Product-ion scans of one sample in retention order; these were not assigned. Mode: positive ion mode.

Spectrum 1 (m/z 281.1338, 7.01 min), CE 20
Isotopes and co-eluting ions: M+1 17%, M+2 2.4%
107.0833 : 100
135.0775 : 74
149.0195 : 28
150.0240 : 15
119.0457 : 14
111.0409 : 10
108.0870 : 8
109.0978 : 7
121.0968 : 6
105.0674 : 6
171.1126 : 6
202.0462 : 5
167.0808 : 5
145.0970 : 5
199.1400 : 5
236.0811 : 5
120.0846 : 4
147.1116 : 4
159.1127 : 4
235.1647 : 4
197.1274 : 4
123.1133 : 4
168.0356 : 4
122.8712 : 4
136.0815 : 4
226.1621 : 4
131.0824 : 3
168.0853 : 3
243.1069 : 3
165.1229 : 3
101.0567 : 3
101.0196 : 3
120.0451 : 3
180.0118 : 3
111.1134 : 3
135.1134 : 3

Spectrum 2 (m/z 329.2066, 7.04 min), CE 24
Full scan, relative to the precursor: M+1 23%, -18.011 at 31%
109.0629 : 100
173.1295 : 13
269.1844 : 12
123.0780 : 10
159.1131 : 9
329.2052 : 9
253.1897 : 8
161.1293 : 8
251.1753 : 7
145.1012 : 7
169.0981 : 6
121.0630 : 6
211.1431 : 6
183.1131 : 5
313.2098 : 5
175.0102 : 4
121.0980 : 4
187.1430 : 4
291.1105 : 4
175.1084 : 4
189.1226 : 4
217.1542 : 4
255.1702 : 4
133.0996 : 3
271.2053 : 3
131.0841 : 3
143.0861 : 3
222.0641 : 3
187.1081 : 3
101.0584 : 3
177.1254 : 3
135.0799 : 3
157.1029 : 3
204.1422 : 2
185.1273 : 2
129.0653 : 2

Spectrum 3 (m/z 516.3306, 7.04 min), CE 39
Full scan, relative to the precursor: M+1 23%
399.1773 : 100
102.0884 : 44
400.1800 : 25
106.0693 : 24
129.0886 : 18
287.2014 : 17
135.0799 : 17
146.0990 : 17
171.1139 : 16
405.1313 : 16
193.0142 : 15
107.0831 : 15
367.1562 : 13
180.9960 : 13
422.1584 : 13
100.1089 : 12
145.0444 : 12
417.1855 : 11
233.0210 : 10
133.0824 : 10
117.0911 : 9
249.0072 : 9
213.1611 : 9
464.1631 : 8
197.1274 : 8
295.1303 : 8
232.1894 : 8
119.0884 : 8
401.2000 : 7
140.9590 : 7
125.9913 : 7
209.1090 : 7
207.0100 : 7
200.0777 : 7
104.0842 : 7
260.0579 : 6

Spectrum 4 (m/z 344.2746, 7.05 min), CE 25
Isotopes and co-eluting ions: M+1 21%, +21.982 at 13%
240.2282 : 100
344.2740 : 20
241.2321 : 19
285.2013 : 12
183.1694 : 12
201.0502 : 10
201.1772 : 6
129.0735 : 6
109.0978 : 6
145.0612 : 4
123.0746 : 4
203.1833 : 4
136.1163 : 4
100.0813 : 4
210.1213 : 3
113.0568 : 3
269.8256 : 3
286.8901 : 3
144.0981 : 3
165.1453 : 2
110.1024 : 2
229.1202 : 2
226.8903 : 2
131.0400 : 2
186.0988 : 2
103.0368 : 2
126.0549 : 2
121.0971 : 2
284.1105 : 2
144.1099 : 2

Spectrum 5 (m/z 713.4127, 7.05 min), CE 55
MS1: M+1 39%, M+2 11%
216.1190 : 100
123.1144 : 45
115.0356 : 28
242.1381 : 23
159.0608 : 21
102.0898 : 18
166.1557 : 15
133.0484 : 7
498.2535 : 7
176.0872 : 6
120.0857 : 6
285.1780 : 6
158.0783 : 6
296.1761 : 6
101.0442 : 5
350.2238 : 5
430.9838 : 5
298.1959 : 5
120.9703 : 4
101.0227 : 4
178.9937 : 3
202.1118 : 3
216.0797 : 3
198.1643 : 3
315.1446 : 3
499.3035 : 3
553.2463 : 2
166.8683 : 2
262.0673 : 2
506.0215 : 2

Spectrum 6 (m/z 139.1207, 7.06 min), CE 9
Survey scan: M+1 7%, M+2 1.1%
139.1205 : 100
121.0268 : 3
115.0539 : 2
128.0607 : 2
124.0527 : 2
102.0091 : 1
111.0400 : 1
122.0904 : 1
122.0727 : 1
126.9646 : 1

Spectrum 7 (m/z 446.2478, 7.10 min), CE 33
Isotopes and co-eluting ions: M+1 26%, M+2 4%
119.0833 : 100
135.0777 : 42
107.0835 : 32
136.0808 : 11
129.0530 : 7
111.0411 : 6
120.0861 : 6
102.0877 : 6
133.0626 : 5
150.1262 : 5
105.0674 : 4
103.0356 : 3
109.0632 : 3
175.0091 : 2
183.1083 : 2

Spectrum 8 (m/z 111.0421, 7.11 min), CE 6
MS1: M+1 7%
111.0420 : 100
111.0787 : 3

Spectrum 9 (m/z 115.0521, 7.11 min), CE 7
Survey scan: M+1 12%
115.0518 : 100
103.0497 : 1

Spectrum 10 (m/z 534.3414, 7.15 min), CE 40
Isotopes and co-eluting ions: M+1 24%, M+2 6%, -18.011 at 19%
103.0730 : 100
133.0847 : 25
302.9843 : 24
183.9479 : 11
177.0840 : 8
123.1136 : 8
119.0833 : 8
123.0787 : 7
359.2494 : 5
184.0694 : 5
117.0538 : 5
176.1070 : 5
189.0746 : 4
309.1470 : 4
301.9703 : 4
276.9244 : 4
118.0805 : 4
131.0666 : 4
117.0685 : 4
157.0610 : 4
160.9796 : 4
175.0045 : 3
415.1535 : 3
348.9648 : 3
201.0684 : 3
117.0895 : 3
177.1062 : 3
371.1555 : 3
301.9155 : 3
413.1903 : 3
125.1343 : 2
119.0476 : 2
147.1011 : 2

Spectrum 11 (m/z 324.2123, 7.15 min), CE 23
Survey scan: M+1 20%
149.0200 : 100
109.0988 : 12
291.1096 : 8
179.0819 : 8
113.0935 : 7
137.1317 : 7
105.0674 : 6
107.0436 : 6
135.0961 : 6
121.0254 : 6
223.0718 : 5
150.0230 : 5
202.1013 : 5
215.1028 : 5
168.0881 : 5
250.0895 : 4
205.0634 : 4
155.0824 : 4
193.1528 : 4
167.0798 : 4
155.0293 : 4
135.1123 : 4
119.0851 : 4
195.0746 : 3
107.0841 : 3
279.1143 : 3
166.0596 : 3
110.1112 : 3
113.0564 : 3
210.1311 : 3
221.0946 : 3
178.0727 : 3
253.1293 : 2
151.1449 : 2
138.9606 : 2
251.1388 : 2

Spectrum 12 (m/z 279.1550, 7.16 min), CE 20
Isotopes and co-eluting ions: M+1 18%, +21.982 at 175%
149.0207 : 100
150.0235 : 5
121.0259 : 3
201.0414 : 3

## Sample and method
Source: Homo sapiens
MS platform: Agilent 6550 QTOF
Run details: clinical group: unexplained infertility; method: RPLC positive mode; material: follicular fluid; fertility status: UI; sample source: Follicular fluid
Study: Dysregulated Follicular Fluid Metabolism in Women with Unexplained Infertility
